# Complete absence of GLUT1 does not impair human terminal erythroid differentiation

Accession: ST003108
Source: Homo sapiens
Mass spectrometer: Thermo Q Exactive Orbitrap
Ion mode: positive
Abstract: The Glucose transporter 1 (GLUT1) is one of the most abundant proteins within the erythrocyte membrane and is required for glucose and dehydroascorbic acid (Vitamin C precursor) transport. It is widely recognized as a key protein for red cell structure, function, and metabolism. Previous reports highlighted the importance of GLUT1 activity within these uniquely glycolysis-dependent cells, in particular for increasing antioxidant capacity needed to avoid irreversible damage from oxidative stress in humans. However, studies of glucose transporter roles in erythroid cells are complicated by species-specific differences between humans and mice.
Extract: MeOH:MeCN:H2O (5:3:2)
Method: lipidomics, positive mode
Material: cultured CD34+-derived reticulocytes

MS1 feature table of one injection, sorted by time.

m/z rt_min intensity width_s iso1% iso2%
464.3730 4.61 3.0e4 68 - -
272.1492 4.61 2.8e4 63 - -
434.2384 4.61 2.6e4 13 - -
313.2371 4.61 2.6e4 10 - -
159.0416 4.61 2.6e4 31 - -
506.0820 4.61 2.5e4 29 - -
376.1866 4.61 2.3e4 12 - -
259.1540 4.61 2.3e4 14 - -
147.1167 4.61 2.2e4 14 - -
251.1277 4.63 1.6e5 98 - -
230.0238 4.63 4.6e4 68 - -
255.1590 4.63 4.3e4 97 - -
222.1488 4.63 3.3e4 95 - -
231.1590 4.63 2.8e4 61 - -
546.9549 4.63 2.7e4 26 - -
191.1430 4.63 2.6e4 14 - -
139.0389 4.63 2.6e4 33 - -
368.4251 4.63 2.5e4 23 - -
250.1436 4.63 2.4e4 31 - -
300.1804 4.63 2.4e4 12 - -
228.0196 4.65 1.2e5 81 - -
226.1800 4.65 3.2e4 87 - -
316.2118 4.65 2.7e4 39 - -
219.1743 4.65 2.7e4 9 - -
346.1859 4.65 2.7e4 59 - -
199.1804 4.65 2.3e4 13 - -
274.1647 4.68 4.8e4 86 - -
374.2171 4.68 3.6e4 77 - -
271.1538 4.68 3.5e4 77 - -
292.1752 4.68 3.4e4 77 - -
480.3223 4.70 5.5e4 80 - -
198.1852 4.70 4.3e4 94 - -
734.3891 4.70 3.4e4 65 - -
245.0562 4.70 3.0e4 53 - -
430.2433 4.70 2.7e4 70 - -
207.1016 4.70 2.4e4 23 - -
283.1170 4.70 2.4e4 27 - -
172.0968 4.70 2.3e4 8 - -
430.2588 4.72 6.9e4 91 - -
223.1328 4.72 4.6e4 98 - -
291.0832 4.72 3.8e4 56 - -
420.2636 4.72 3.7e4 86 - -
505.0827 4.72 2.8e4 38 - -
245.1383 4.72 2.4e4 5 - -
241.1068 4.72 2.3e4 9 - -
256.1841 4.74 8.7e4 94 - -
469.0921 4.74 8.0e4 36 - -
678.3630 4.74 6.2e4 86 45 -
470.0901 4.74 5.0e4 48 - -
435.1417 4.74 4.6e4 38 - -
471.0882 4.74 4.4e4 48 - -
211.1934 4.76 1.1e5 56 - -
180.1019 4.76 9.0e4 61 - -
332.3310 4.76 5.8e4 52 - -
451.1192 4.76 5.0e4 17 - -
227.2061 4.76 4.7e4 60 - -
343.2953 4.76 4.2e4 51 - -
298.3468 4.76 3.9e4 104 - -
304.2997 4.76 3.9e4 107 - -
213.1905 4.76 3.8e4 51 - -
326.3780 4.76 3.6e4 7 - -
164.0918 4.76 3.3e4 20 - -
236.0725 4.78 1.5e5 6 - -
200.0958 4.78 1.5e5 5 - -
279.1480 4.78 1.4e5 5 - -
217.1113 4.78 1.4e5 5 - -
206.9920 4.78 1.3e5 5 - -
263.1602 4.78 1.3e5 5 - -
219.1268 4.78 1.2e5 5 - -
159.0329 4.78 1.1e5 5 - -
226.0228 4.78 1.1e5 5 - -
260.1539 4.78 9.6e4 5 - -
211.0124 4.78 9.1e4 6 - -
216.9813 4.78 9.1e4 6 - -
208.9908 4.78 8.8e4 5 - -
179.0477 4.78 8.7e4 10 - -
263.0916 4.78 8.0e4 8 - -
175.0642 4.78 7.8e4 5 - -
236.0121 4.78 7.3e4 6 - -
279.1834 4.78 6.8e4 6 - -
241.0860 4.78 6.7e4 5 - -
203.0339 4.78 6.7e4 5 - -
198.0802 4.78 5.8e4 5 - -
175.9546 4.78 5.6e4 8 - -
277.1692 4.78 5.3e4 5 - -
177.0435 4.78 5.1e4 6 - -
244.0606 4.78 5.0e4 6 - -
237.1375 4.78 3.9e4 5 - -
277.2848 4.78 3.5e4 35 - -
180.0453 4.81 1.6e5 6 - -
181.0282 4.81 1.6e5 6 - -
216.0530 4.81 1.6e5 5 - -
221.2224 4.81 1.4e5 6 - -
202.9942 4.81 1.3e5 5 - -
160.0066 4.81 1.3e5 5 - -
158.9725 4.81 1.3e5 6 - -
143.9810 4.81 9.9e4 5 - -
217.0117 4.81 9.6e4 38 - -
142.9912 4.81 9.5e4 5 - -
159.9700 4.81 9.0e4 5 - -
